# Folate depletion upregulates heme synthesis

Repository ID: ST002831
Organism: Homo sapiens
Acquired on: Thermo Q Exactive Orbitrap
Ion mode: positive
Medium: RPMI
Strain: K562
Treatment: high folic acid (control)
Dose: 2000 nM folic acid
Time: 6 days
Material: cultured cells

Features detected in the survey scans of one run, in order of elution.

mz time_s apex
426.869 1140 3.0e5
102.974 1140 2.8e5
582.340 1140 2.7e5
677.312 1140 2.5e5
666.322 1140 2.0e5
73.197 1140 2.0e5
378.879 1140 1.5e5
72.758 1140 1.4e5
624.330 1140 1.3e5
73.195 1140 1.3e5
571.349 1140 1.2e5
420.867 1142 1.7e6
526.884 1142 1.3e6
716.830 1142 1.1e6
870.704 1142 8.2e5
234.930 1142 7.3e5
709.784 1142 7.1e5
128.915 1142 6.8e5
413.874 1142 6.6e5
815.748 1142 6.5e5
455.865 1142 6.3e5
234.908 1142 6.1e5
274.926 1142 5.6e5
802.785 1142 5.6e5
932.704 1142 5.4e5
727.821 1142 5.1e5
398.885 1142 5.0e5
769.812 1142 4.6e5
128.963 1142 4.2e5
910.723 1142 3.7e5
719.305 1142 3.6e5
762.766 1142 3.5e5
572.805 1142 3.2e5
773.757 1142 3.2e5
674.838 1142 3.1e5
542.322 1142 2.9e5
540.349 1142 2.5e5
694.847 1142 2.2e5
553.312 1142 2.2e5
635.322 1142 2.1e5
464.857 1142 2.0e5
610.865 1142 2.0e5
644.340 1142 1.9e5
562.331 1142 1.9e5
750.303 1142 1.7e5
274.789 1142 1.3e5
772.787 1142 1.1e5
236.922 1144 1.2e6
623.829 1144 1.1e6
413.860 1144 1.1e6
559.856 1144 8.4e5
833.786 1144 8.1e5
685.829 1144 6.1e5
800.813 1144 5.8e5
425.868 1144 5.0e5
888.741 1144 3.7e5
919.740 1144 2.8e5
688.304 1144 2.5e5
970.748 1144 2.2e5
517.865 1144 2.2e5
465.886 1144 2.0e5
758.820 1144 1.8e5
234.823 1144 1.7e5
75.201 1144 1.2e5
140.068 1144 1.2e5
75.200 1144 1.1e5
678.771 1146 5.5e5
436.357 1146 2.4e5
783.778 1146 2.2e5
286.928 1146 2.0e5
633.850 1146 1.9e5
374.858 1146 1.8e5
394.366 1146 1.8e5
616.815 1146 1.8e5
531.331 1146 1.8e5
845.777 1146 1.4e5
425.366 1146 1.1e5
72.758 1146 1.1e5
316.188 1148 5.6e5
765.742 1148 2.3e5
128.973 1148 1.1e5
308.886 1150 2.1e5
162.954 1152 2.1e5
128.964 1152 1.8e5
234.077 1155 8.8e5
212.033 1155 4.8e5
317.192 1155 1.3e5
162.929 1157 1.8e5
166.975 1157 1.6e5
186.944 1157 1.1e5
140.972 1159 3.3e5
180.964 1159 2.5e5
136.950 1159 1.2e5
144.928 1161 1.5e6
128.950 1163 2.1e5
462.821 1166 2.5e5
502.814 1166 1.8e5
568.785 1166 1.7e5
250.892 1168 1.0e6
290.884 1168 7.7e5
184.920 1168 6.6e5
78.956 1168 6.3e5
356.856 1168 5.0e5
396.849 1168 3.7e5
478.795 1168 2.1e5
306.858 1170 4.7e5
372.830 1170 3.1e5
412.823 1170 2.1e5
162.900 1172 1.7e6
94.930 1172 1.6e6
266.866 1172 8.9e5
322.832 1172 4.9e5
388.804 1172 2.6e5
526.717 1172 1.4e5
268.864 1172 1.1e5
282.840 1174 1.3e6
200.894 1174 6.6e5
284.838 1174 3.0e5
404.778 1174 2.1e5
460.745 1174 1.2e5
542.691 1174 1.1e5
202.892 1174 1.1e5
338.806 1176 5.4e5
420.752 1176 2.7e5
382.796 1176 2.1e5
340.804 1176 1.5e5
476.719 1176 1.3e5
482.753 1176 1.2e5
558.664 1176 1.2e5
520.709 1176 1.0e5
250.051 1179 1.6e6
216.868 1179 1.5e6
332.162 1179 6.3e5
218.866 1179 3.4e5
260.858 1179 2.4e5
360.814 1179 1.7e5
277.095 1179 1.7e5
400.768 1179 1.5e5
422.750 1179 1.1e5
354.780 1181 9.2e5
343.145 1181 4.4e5
436.726 1181 4.4e5
398.770 1181 4.0e5
356.778 1181 3.8e5
176.867 1181 2.5e5
498.727 1181 2.4e5
560.727 1181 2.1e5
492.693 1181 1.8e5
438.724 1181 1.7e5
536.683 1181 1.6e5
574.638 1181 1.6e5
460.771 1181 1.6e5
598.683 1181 1.2e5
622.727 1181 1.2e5
494.691 1181 1.1e5
538.682 1181 1.1e5
500.725 1181 1.0e5
198.899 1181 1.0e5
96.928 1183 1.4e6
370.754 1183 1.1e6
276.832 1183 9.9e5
414.744 1183 6.7e5
376.788 1183 6.6e5
180.872 1183 6.1e5
138.920 1183 3.1e5
278.830 1183 2.9e5
476.745 1183 2.9e5
378.786 1183 2.2e5
318.784 1183 2.0e5
552.657 1183 1.6e5
478.743 1183 1.5e5
578.699 1183 1.3e5
338.832 1183 1.3e5
250.844 1183 1.2e5
172.920 1183 1.2e5
234.840 1185 6.1e5
452.700 1185 3.5e5
514.701 1185 3.5e5
576.701 1185 2.9e5
416.742 1185 2.7e5
454.698 1185 1.8e5
638.701 1185 1.5e5
676.656 1185 1.4e5
508.667 1185 1.4e5
590.613 1185 1.0e5
652.612 1185 1.0e5
614.656 1187 1.8e5
194.877 1187 1.7e5
516.699 1187 1.6e5
254.865 1187 1.2e5
343.647 1187 1.1e5
554.655 1187 1.0e5
74.097 1190 9.0e5
243.981 1190 4.4e5
723.238 1190 1.2e5
333.166 1192 1.1e5
232.041 1192 1.1e5
198.923 1205 1.5e5
74.097 1211 6.8e5
322.832 1214 1.6e5
404.778 1214 1.1e5
144.928 1220 9.4e5
266.866 1220 2.3e5
74.097 1222 5.5e5
250.892 1222 2.1e5
306.858 1222 1.5e5
290.885 1222 1.3e5
372.830 1222 1.1e5
128.954 1235 8.4e5
74.097 1235 5.3e5
119.086 1235 1.2e5
